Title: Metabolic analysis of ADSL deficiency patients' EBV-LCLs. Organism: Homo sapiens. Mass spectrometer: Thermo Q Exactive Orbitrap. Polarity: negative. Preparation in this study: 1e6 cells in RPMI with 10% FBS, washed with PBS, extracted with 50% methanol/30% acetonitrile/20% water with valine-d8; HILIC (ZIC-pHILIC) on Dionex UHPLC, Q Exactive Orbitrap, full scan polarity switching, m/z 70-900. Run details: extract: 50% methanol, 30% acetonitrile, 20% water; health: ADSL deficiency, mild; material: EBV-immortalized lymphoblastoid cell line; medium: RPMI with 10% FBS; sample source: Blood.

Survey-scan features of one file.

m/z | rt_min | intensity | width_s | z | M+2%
84.009 | 5.96 | 6.7e5 | 5 | - | -
116.072 | 6.00 | 3.3e6 | 24 | - | -
121.030 | 6.02 | 9.5e5 | 38 | - | -
115.077 | 6.04 | 2.1e6 | 161 | - | -
91.022 | 6.04 | 2.0e6 | 23 | - | -
138.020 | 6.04 | 9.1e5 | 14 | - | -
84.009 | 6.06 | 7.5e5 | 8 | - | -
124.122 | 6.08 | 2.5e7 | 23 | 1 | 1
166.054 | 6.12 | 3.2e6 | 15 | - | -
123.902 | 6.17 | 1.3e6 | 16 | - | -
166.054 | 6.23 | 3.1e6 | 20 | - | -
91.022 | 6.23 | 2.0e6 | 16 | - | -
93.035 | 6.25 | 3.9e6 | 94 | - | -
96.970 | 6.31 | 5.3e6 | 7 | - | -
93.035 | 6.38 | 3.8e6 | 330 | - | -
94.925 | 6.44 | 7.1e5 | 8 | - | -
96.970 | 6.46 | 1.3e7 | 9 | - | -
169.834 | 6.48 | 4.3e6 | 28 | - | -
167.837 | 6.48 | 3.5e6 | 29 | - | -
187.038 | 6.48 | 1.1e6 | 18 | - | -
134.895 | 6.50 | 4.7e6 | 45 | - | -
136.892 | 6.50 | 1.5e6 | 47 | - | -
89.024 | 6.54 | 1.6e6 | 4 | - | -
114.056 | 6.56 | 1.8e7 | 23 | 1 | -
135.030 | 6.63 | 2.5e7 | 29 | 1 | 1
92.928 | 6.63 | 2.0e6 | 14 | - | -
96.970 | 6.65 | 2.3e7 | 11 | - | -
134.865 | 6.65 | 3.8e6 | 47 | - | -
132.868 | 6.67 | 5.4e6 | 47 | - | -
136.863 | 6.67 | 1.5e6 | 47 | - | -
91.022 | 6.69 | 1.4e6 | 9 | - | -
96.970 | 6.71 | 2.7e7 | 10 | 1 | 1
130.957 | 6.71 | 8.6e5 | 19 | - | -
273.101 | 6.73 | 7.2e5 | 33 | 1 | 36
98.967 | 6.77 | 1.0e7 | 33 | - | -
92.928 | 6.79 | 3.5e6 | 10 | - | -
208.935 | 6.84 | 1.5e7 | 18 | 1 | 42
286.912 | 6.84 | 3.0e6 | 15 | - | -
94.925 | 6.84 | 2.6e6 | 23 | - | -
209.934 | 6.84 | 1.6e6 | 18 | 1 | 34
288.909 | 6.84 | 1.2e6 | 16 | - | -
92.928 | 6.86 | 3.6e6 | 9 | - | -
246.057 | 6.88 | 1.4e6 | 31 | 1 | 37
232.925 | 6.88 | 1.0e6 | 14 | - | -
96.970 | 6.90 | 2.5e7 | 11 | - | -
130.957 | 6.96 | 9.7e5 | 15 | - | -
121.030 | 7.00 | 9.9e5 | 30 | - | -
138.020 | 7.00 | 8.2e5 | 29 | - | -
170.833 | 7.02 | 3.7e6 | 9 | - | -
168.836 | 7.02 | 2.3e6 | 9 | - | -
172.830 | 7.02 | 2.0e6 | 9 | - | -
173.829 | 7.02 | 7.6e5 | 9 | - | -
174.829 | 7.02 | 7.0e5 | 9 | - | -
169.834 | 7.05 | 6.1e6 | 9 | - | -
167.837 | 7.05 | 4.8e6 | 9 | - | -
171.831 | 7.05 | 3.2e6 | 9 | - | -
89.024 | 7.05 | 1.9e6 | 213 | - | -
134.895 | 7.07 | 1.9e6 | 8 | - | -
287.052 | 7.13 | 3.3e6 | 20 | 1 | 2
215.033 | 7.15 | 4.4e6 | 25 | 1 | 34
111.020 | 7.15 | 6.8e5 | 19 | - | -
94.981 | 7.19 | 7.9e6 | 11 | - | -
115.077 | 7.19 | 2.1e6 | 194 | - | -
166.054 | 7.21 | 3.1e6 | 18 | - | -
129.092 | 7.21 | 7.3e5 | 367 | - | -
84.009 | 7.24 | 7.6e5 | 15 | - | -
123.902 | 7.28 | 1.4e6 | 15 | - | -
180.067 | 7.32 | 3.3e6 | 20 | 1 | -
96.970 | 7.32 | 1.1e6 | 13 | - | -
102.056 | 7.34 | 7.2e5 | 48 | - | -
120.067 | 7.36 | 9.3e5 | 13 | 1 | -
94.981 | 7.45 | 8.7e6 | 11 | - | -
91.022 | 7.47 | 1.9e6 | 58 | - | -
87.045 | 7.47 | 1.5e6 | 81 | - | -
239.140 | 7.47 | 8.7e5 | 222 | - | -
166.054 | 7.49 | 3.2e6 | 18 | - | -
98.967 | 7.51 | 1.6e6 | 5 | - | -
132.868 | 7.51 | 1.5e6 | 5 | - | -
134.865 | 7.51 | 9.2e5 | 5 | - | -
134.895 | 7.51 | 6.6e5 | 5 | - | -
121.030 | 7.55 | 9.9e5 | 46 | - | -
94.981 | 7.57 | 9.0e6 | 6 | - | -
123.902 | 7.59 | 1.2e6 | 19 | - | -
94.981 | 7.64 | 9.3e6 | 9 | 1 | -
166.054 | 7.66 | 3.2e6 | 9 | - | -
167.021 | 7.66 | 1.1e6 | 19 | 1 | -
123.902 | 7.74 | 1.2e6 | 6 | - | -
94.981 | 7.81 | 9.0e6 | 25 | - | -
165.040 | 7.81 | 2.6e6 | 34 | 1 | -
123.902 | 7.81 | 1.0e6 | 28 | - | -
87.045 | 7.83 | 1.4e6 | 13 | - | -
138.020 | 8.02 | 1.0e6 | 72 | - | -
166.054 | 8.04 | 3.6e6 | 25 | - | -
87.045 | 8.04 | 1.5e6 | 67 | - | -
164.039 | 8.04 | 1.1e6 | 20 | - | -
102.056 | 8.06 | 1.2e6 | 120 | - | -
181.072 | 8.12 | 4.7e6 | 32 | 1 | -
91.022 | 8.14 | 2.0e6 | 58 | - | -
96.970 | 8.14 | 7.1e5 | 10 | - | -
94.981 | 8.16 | 8.9e6 | 10 | - | -
166.054 | 8.20 | 3.7e6 | 11 | - | -
245.043 | 8.25 | 1.7e6 | 19 | 1 | -
96.970 | 8.29 | 8.3e5 | 5 | - | -
94.981 | 8.35 | 9.2e6 | 13 | - | -
96.970 | 8.42 | 6.7e5 | 9 | - | -
84.009 | 8.52 | 8.0e5 | 16 | - | -
166.054 | 8.54 | 4.1e6 | 16 | 1 | 1
172.958 | 8.65 | 3.9e6 | 113 | - | -
194.906 | 8.65 | 7.2e5 | 121 | - | -
166.054 | 8.75 | 3.8e6 | 8 | - | -
195.051 | 8.78 | 2.7e6 | 27 | 1 | 2
94.981 | 8.80 | 9.4e6 | 27 | - | -
84.009 | 8.80 | 8.4e5 | 22 | - | -
96.970 | 8.80 | 6.8e5 | 14 | - | -
91.022 | 8.86 | 1.9e6 | 19 | - | -
166.054 | 8.90 | 3.8e6 | 15 | - | -
121.030 | 8.96 | 1.0e6 | 39 | - | -
298.115 | 9.01 | 1.6e6 | 14 | 1 | 3
292.017 | 9.03 | 1.0e6 | 14 | - | -
118.051 | 9.07 | 1.1e7 | 16 | - | -
91.022 | 9.15 | 1.9e6 | 8 | - | -
84.009 | 9.17 | 9.7e5 | 20 | - | -
87.045 | 9.24 | 1.4e6 | 21 | - | -
124.007 | 9.26 | 1.0e8 | 18 | 1 | 5
249.022 | 9.26 | 3.9e6 | 11 | 1 | 9
125.011 | 9.26 | 2.5e6 | 18 | - | -
91.022 | 9.26 | 1.9e6 | 16 | - | -
164.000 | 9.26 | 1.2e6 | 19 | 1 | 5
125.007 | 9.28 | 8.4e5 | 14 | - | -
271.004 | 9.32 | 2.5e6 | 21 | 1 | 10
304.071 | 9.32 | 1.1e6 | 25 | - | -
297.973 | 9.34 | 2.1e6 | 23 | - | -
118.051 | 9.38 | 1.7e6 | 24 | - | -
94.981 | 9.40 | 8.1e6 | 6 | - | -
166.054 | 9.49 | 3.6e6 | 24 | - | -
130.051 | 9.51 | 1.6e7 | 14 | 1 | 1
128.035 | 9.51 | 7.2e5 | 100 | 1 | -
310.115 | 9.53 | 1.4e6 | 11 | 1 | -
170.997 | 9.53 | 8.8e5 | 49 | - | -
96.970 | 9.53 | 7.7e5 | 30 | - | -
304.016 | 9.53 | 6.8e5 | 13 | 1 | 8
84.009 | 9.55 | 9.8e5 | 21 | 1 | -
87.045 | 9.67 | 1.2e6 | 6 | - | -
166.054 | 9.70 | 3.5e6 | 18 | - | -
130.062 | 9.70 | 2.4e6 | 13 | 1 | -
84.009 | 9.70 | 9.4e5 | 10 | - | -
88.040 | 9.72 | 4.6e6 | 14 | 1 | -
194.906 | 9.72 | 1.5e6 | 23 | - | -
116.929 | 9.72 | 1.2e6 | 6 | - | -
94.981 | 9.74 | 1.0e7 | 19 | - | -
91.022 | 9.74 | 1.9e6 | 20 | - | -
138.020 | 9.74 | 9.3e5 | 60 | - | -
154.062 | 9.76 | 4.6e6 | 25 | 1 | -
318.096 | 9.80 | 7.7e5 | 14 | 1 | -
572.081 | 9.82 | 2.3e6 | 13 | 1 | 5
87.045 | 9.82 | 1.3e6 | 6 | - | -
121.030 | 9.89 | 1.0e6 | 37 | - | -
94.981 | 9.91 | 9.9e6 | 11 | - | -
100.986 | 9.91 | 2.1e6 | 192 | - | -
108.013 | 9.91 | 1.8e6 | 13 | - | -
281.978 | 9.91 | 9.1e5 | 13 | - | -
84.009 | 9.97 | 9.3e5 | 8 | - | -
172.958 | 9.99 | 4.7e6 | 39 | - | -
166.054 | 10.03 | 3.4e6 | 24 | - | -
168.043 | 10.07 | 1.1e6 | 16 | - | -
87.045 | 10.10 | 1.4e6 | 6 | - | -
84.009 | 10.10 | 1.1e6 | 13 | 1 | -
128.035 | 10.12 | 2.3e6 | 6 | - | -
319.027 | 10.12 | 1.4e6 | 24 | 1 | 7
102.056 | 10.12 | 1.2e6 | 47 | - | -
385.147 | 10.16 | 1.4e6 | 13 | 1 | -
143.108 | 10.16 | 1.3e6 | 11 | - | -
147.030 | 10.18 | 7.5e5 | 68 | 1 | -
167.044 | 10.20 | 5.0e6 | 15 | 1 | -
114.020 | 10.20 | 8.7e5 | 6 | - | -
145.062 | 10.22 | 1.9e8 | 14 | 1 | 1
146.065 | 10.22 | 1.1e7 | 13 | 1 | 1
127.051 | 10.22 | 6.8e6 | 13 | 1 | -
313.113 | 10.22 | 5.8e6 | 14 | 1 | -
128.035 | 10.22 | 3.7e6 | 6 | 1 | -
291.131 | 10.22 | 2.9e6 | 13 | 1 | -
91.022 | 10.22 | 1.8e6 | 8 | - | -
125.036 | 10.22 | 6.6e5 | 15 | - | -
481.165 | 10.24 | 1.0e6 | 13 | 1 | -
102.056 | 10.26 | 1.3e6 | 6 | - | -
123.902 | 10.26 | 1.2e6 | 9 | - | -
121.030 | 10.26 | 1.0e6 | 11 | - | -
277.115 | 10.26 | 7.6e5 | 11 | 1 | -
101.061 | 10.28 | 2.6e6 | 23 | - | -
91.022 | 10.28 | 2.0e6 | 18 | - | -
132.050 | 10.28 | 1.2e6 | 9 | 1 | -
131.046 | 10.30 | 2.8e7 | 13 | 1 | 1
113.036 | 10.30 | 2.4e6 | 8 | 1 | -
299.097 | 10.30 | 2.2e6 | 14 | 1 | -
114.020 | 10.30 | 1.5e6 | 10 | 1 | -
87.045 | 10.30 | 1.3e6 | 23 | - | -
153.028 | 10.30 | 7.5e5 | 14 | - | -
143.108 | 10.37 | 1.2e6 | 48 | - | -
115.076 | 10.39 | 2.0e6 | 35 | - | -
166.054 | 10.41 | 3.0e6 | 29 | - | -
96.970 | 10.41 | 9.4e5 | 6 | - | -
194.906 | 10.43 | 9.2e5 | 11 | - | -
94.981 | 10.45 | 1.0e7 | 33 | - | -
172.958 | 10.50 | 3.7e6 | 13 | - | -
664.119 | 10.50 | 6.9e5 | 11 | 1 | -
170.997 | 10.52 | 8.3e5 | 21 | - | -
346.056 | 10.56 | 9.2e6 | 13 | 1 | 2
104.035 | 10.56 | 2.2e6 | 9 | 1 | -
74.025 | 10.56 | 9.1e5 | 4 | - | -
161.045 | 10.58 | 5.2e6 | 10 | 1 | -
96.970 | 10.58 | 9.2e5 | 28 | - | -
105.936 | 10.58 | 7.0e5 | 161 | - | -
218.067 | 10.60 | 8.8e6 | 9 | 1 | -
89.024 | 10.60 | 1.5e6 | 48 | - | -
306.077 | 10.64 | 1.2e8 | 12 | 1 | 4
152.535 | 10.64 | 2.3e6 | 14 | - | -
328.059 | 10.64 | 2.3e6 | 15 | 1 | 5
272.089 | 10.64 | 9.0e5 | 12 | 1 | -
74.025 | 10.66 | 1.5e6 | 11 | - | -
146.039 | 10.66 | 1.3e6 | 10 | - | -
121.030 | 10.66 | 1.1e6 | 16 | - | -
613.161 | 10.66 | 9.9e5 | 9 | 1 | 13
475.112 | 10.66 | 6.9e5 | 12 | - | -
91.022 | 10.68 | 1.9e6 | 16 | - | -
110.985 | 10.68 | 1.1e6 | 14 | - | -
146.046 | 10.72 | 2.7e8 | 11 | 1 | 1
102.056 | 10.72 | 1.5e7 | 14 | 1 | -
168.028 | 10.72 | 5.7e6 | 15 | 1 | -
87.045 | 10.72 | 1.4e6 | 19 | - | -
128.035 | 10.75 | 1.6e7 | 12 | 1 | 1
188.056 | 10.75 | 5.8e6 | 11 | 1 | -
315.081 | 10.75 | 3.6e6 | 11 | 1 | 2
662.103 | 10.75 | 3.3e6 | 14 | 1 | -
540.054 | 10.75 | 1.1e6 | 14 | 1 | -
147.043 | 10.75 | 1.1e6 | 11 | - | -
337.063 | 10.75 | 8.7e5 | 13 | 1 | -
146.041 | 10.77 | 2.0e6 | 7 | - | -
84.009 | 10.77 | 1.1e6 | 35 | - | -
146.028 | 10.77 | 9.2e5 | 12 | - | -
245.971 | 10.79 | 6.8e5 | 5 | - | -
231.062 | 10.81 | 9.6e5 | 10 | 1 | -
87.045 | 10.83 | 1.3e6 | 11 | - | -
204.051 | 10.83 | 1.0e6 | 8 | 1 | -
147.030 | 10.85 | 9.9e5 | 41 | - | -
261.073 | 10.85 | 7.0e5 | 6 | - | -
166.054 | 10.87 | 2.5e6 | 73 | - | -
214.049 | 10.87 | 1.5e6 | 10 | 1 | -
320.011 | 10.87 | 6.8e5 | 11 | 1 | -
89.024 | 10.91 | 1.4e6 | 40 | - | -
121.041 | 10.91 | 8.4e5 | 47 | 1 | -
94.981 | 10.93 | 1.1e7 | 20 | - | -
172.958 | 10.93 | 3.0e6 | 8 | - | -
194.906 | 10.93 | 1.1e6 | 10 | - | -
88.040 | 10.93 | 1.0e6 | 14 | - | -
90.971 | 10.98 | 7.7e5 | 14 | - | -
103.999 | 10.98 | 6.8e5 | 26 | - | -
165.019 | 11.00 | 1.2e6 | 107 | - | -
121.030 | 11.00 | 1.1e6 | 25 | - | -
101.061 | 11.02 | 2.4e6 | 20 | - | -
115.004 | 11.02 | 1.3e6 | 4 | - | -
154.012 | 11.04 | 2.2e6 | 11 | 1 | -
287.050 | 11.04 | 1.6e6 | 10 | 1 | -
191.020 | 11.04 | 7.5e5 | 8 | - | -
132.030 | 11.06 | 9.7e7 | 14 | 1 | 1
88.040 | 11.06 | 2.4e6 | 14 | 1 | -
114.020 | 11.06 | 8.6e5 | 10 | - | -
174.041 | 11.08 | 2.3e7 | 10 | 1 | 1
115.004 | 11.08 | 1.4e6 | 11 | 1 | -
147.030 | 11.08 | 1.1e6 | 13 | - | -
130.051 | 11.08 | 8.5e5 | 13 | - | -
154.027 | 11.10 | 1.8e6 | 14 | 1 | 6
96.970 | 11.12 | 1.2e7 | 7 | - | -
91.022 | 11.12 | 2.0e6 | 39 | - | -
244.059 | 11.14 | 2.0e7 | 14 | 1 | 1
182.059 | 11.14 | 9.3e6 | 15 | 1 | -
152.012 | 11.14 | 1.4e6 | 14 | 1 | -
78.959 | 11.14 | 1.2e6 | 10 | - | -
168.043 | 11.14 | 8.9e5 | 13 | 1 | -
122.985 | 11.16 | 1.4e6 | 10 | - | -
228.064 | 11.16 | 1.2e6 | 13 | 1 | -
280.036 | 11.16 | 7.3e5 | 10 | - | -
169.098 | 11.25 | 1.5e6 | 38 | 1 | -
87.045 | 11.25 | 1.3e6 | 26 | 1 | -
146.046 | 11.27 | 9.7e6 | 5 | 1 | 1
145.062 | 11.27 | 2.3e6 | 6 | 1 | -
341.109 | 11.31 | 2.2e6 | 11 | 1 | 3
94.981 | 11.33 | 1.2e7 | 14 | - | -
95.980 | 11.35 | 7.1e5 | 56 | - | -
84.009 | 11.37 | 1.2e6 | 31 | 1 | -
94.981 | 11.42 | 1.2e7 | 4 | - | -
172.958 | 11.44 | 5.4e6 | 18 | - | -
84.009 | 11.46 | 1.1e6 | 5 | - | -
94.981 | 11.48 | 1.2e7 | 20 | - | -
117.019 | 11.50 | 5.3e6 | 10 | 1 | -
87.045 | 11.52 | 1.2e6 | 15 | - | -
323.029 | 11.54 | 1.5e6 | 11 | 1 | -
90.971 | 11.54 | 9.3e5 | 38 | - | -
147.030 | 11.56 | 5.6e6 | 10 | 1 | 1
129.019 | 11.56 | 7.1e5 | 11 | 1 | -
84.009 | 11.58 | 1.2e6 | 8 | - | -
170.997 | 11.63 | 7.1e5 | 51 | - | -
179.056 | 11.67 | 3.9e7 | 13 | 1 | 1
359.120 | 11.67 | 2.2e6 | 10 | 1 | 3
101.024 | 11.67 | 1.2e6 | 10 | 1 | -
161.046 | 11.67 | 1.1e6 | 15 | 1 | -
242.052 | 11.67 | 7.5e5 | 13 | - | -
145.014 | 11.69 | 3.2e6 | 9 | 1 | -
215.033 | 11.69 | 8.4e5 | 13 | 1 | 38
606.075 | 11.71 | 1.1e7 | 10 | 1 | 6
302.534 | 11.71 | 1.7e6 | 10 | 1 | -
628.057 | 11.71 | 1.2e6 | 10 | 1 | 5
87.045 | 11.73 | 1.3e6 | 11 | - | -
91.022 | 11.75 | 1.8e6 | 9 | - | -
100.986 | 11.84 | 4.3e6 | 54 | - | -
194.906 | 11.84 | 4.2e6 | 11 | - | -
116.929 | 11.84 | 3.2e6 | 5 | - | -
90.971 | 11.84 | 1.4e6 | 20 | - | -
144.975 | 11.84 | 9.7e5 | 60 | - | -
80.012 | 11.84 | 6.7e5 | 88 | - | -
94.981 | 11.88 | 1.1e7 | 10 | - | -
172.958 | 11.88 | 5.3e6 | 25 | - | -
84.009 | 11.88 | 1.2e6 | 25 | - | -
154.947 | 11.88 | 7.6e5 | 18 | - | -
91.022 | 11.90 | 1.9e6 | 14 | - | -
347.040 | 11.90 | 9.0e5 | 10 | 1 | -
96.970 | 11.98 | 1.1e7 | 4 | - | -
140.012 | 11.98 | 4.9e6 | 13 | 1 | -
333.060 | 11.98 | 2.5e6 | 6 | 1 | 2
78.959 | 11.98 | 9.5e5 | 5 | - | -
115.004 | 11.98 | 8.6e5 | 4 | - | -
103.999 | 11.98 | 7.1e5 | 16 | - | -
191.020 | 12.00 | 1.6e6 | 6 | - | -
94.981 | 12.03 | 6.8e6 | 8 | - | -
78.959 | 12.03 | 5.4e6 | 4 | - | -
93.035 | 12.03 | 3.4e6 | 15 | - | -
96.960 | 12.05 | 1.8e6 | 5 | - | -
194.937 | 12.05 | 7.4e5 | 5 | - | -
91.022 | 12.09 | 1.9e6 | 11 | - | -
230.991 | 12.11 | 1.6e6 | 13 | 1 | -
133.014 | 12.13 | 9.8e7 | 11 | 1 | 1
78.959 | 12.13 | 1.1e7 | 9 | - | -
115.004 | 12.13 | 7.9e6 | 11 | 1 | -
426.023 | 12.13 | 7.8e6 | 16 | 1 | 3
134.018 | 12.13 | 4.1e6 | 11 | 1 | -
524.000 | 12.13 | 8.9e5 | 15 | - | -
96.970 | 12.15 | 1.6e8 | 9 | 1 | 1
89.024 | 12.15 | 1.7e6 | 46 | 1 | -
176.936 | 12.17 | 2.8e7 | 9 | 1 | -
512.823 | 12.17 | 1.9e6 | 25 | - | -
96.967 | 12.19 | 1.3e6 | 11 | - | -
488.878 | 12.19 | 1.0e6 | 27 | - | -
138.020 | 12.19 | 9.0e5 | 87 | - | -
93.035 | 12.22 | 3.6e6 | 21 | - | -
412.883 | 12.22 | 2.3e6 | 25 | - | -
414.846 | 12.22 | 1.6e6 | 23 | - | -
87.045 | 12.22 | 1.3e6 | 23 | - | -
158.925 | 12.22 | 8.7e5 | 27 | - | -
610.801 | 12.22 | 7.3e5 | 30 | - | -
194.946 | 12.24 | 7.7e7 | 27 | 1 | 2
292.924 | 12.24 | 1.9e7 | 31 | 1 | -
94.981 | 12.24 | 5.1e6 | 6 | - | -
390.901 | 12.24 | 2.8e6 | 30 | - | -
314.906 | 12.24 | 2.6e6 | 27 | - | -
236.903 | 12.24 | 9.7e5 | 23 | - | -
96.970 | 12.26 | 1.7e8 | 21 | 1 | -
78.959 | 12.26 | 1.2e7 | 19 | - | -
174.947 | 12.26 | 7.3e6 | 33 | - | -
254.913 | 12.26 | 6.0e6 | 23 | - | -
334.880 | 12.26 | 2.6e6 | 21 | 1 | -
118.952 | 12.26 | 1.4e6 | 20 | - | -
152.927 | 12.26 | 7.3e5 | 50 | - | -
216.928 | 12.28 | 4.4e6 | 30 | - | -
84.009 | 12.28 | 1.3e6 | 22 | - | -
136.962 | 12.28 | 1.1e6 | 49 | - | -
91.022 | 12.30 | 1.9e6 | 8 | - | -
87.045 | 12.30 | 1.2e6 | 9 | - | -
445.054 | 12.30 | 1.0e6 | 10 | 1 | -
96.967 | 12.30 | 8.1e5 | 18 | - | -
314.881 | 12.30 | 8.0e5 | 19 | - | -
198.918 | 12.30 | 7.9e5 | 31 | - | -
96.966 | 12.32 | 1.3e6 | 16 | - | -
115.077 | 12.34 | 2.0e6 | 92 | - | -
176.936 | 12.36 | 2.5e7 | 14 | - | -
91.022 | 12.36 | 1.8e6 | 8 | - | -
510.860 | 12.36 | 7.3e5 | 35 | - | -
168.991 | 12.39 | 2.7e6 | 10 | 1 | -
266.968 | 12.39 | 8.4e5 | 10 | - | -
100.986 | 12.41 | 1.8e6 | 4 | - | -
84.009 | 12.41 | 1.3e6 | 13 | - | -
121.030 | 12.45 | 9.2e5 | 34 | - | -
87.045 | 12.47 | 1.2e6 | 6 | - | -
89.024 | 12.49 | 1.4e6 | 16 | - | -
565.048 | 12.51 | 7.4e6 | 10 | 1 | 5
101.061 | 12.51 | 2.3e6 | 5 | - | -
96.960 | 12.51 | 2.2e6 | 10 | - | -
91.022 | 12.53 | 1.8e6 | 6 | - | -
101.061 | 12.59 | 2.4e6 | 331 | - | -
91.022 | 12.59 | 1.9e6 | 47 | - | -
87.045 | 12.59 | 1.4e6 | 25 | - | -
96.961 | 12.64 | 4.5e6 | 8 | - | -
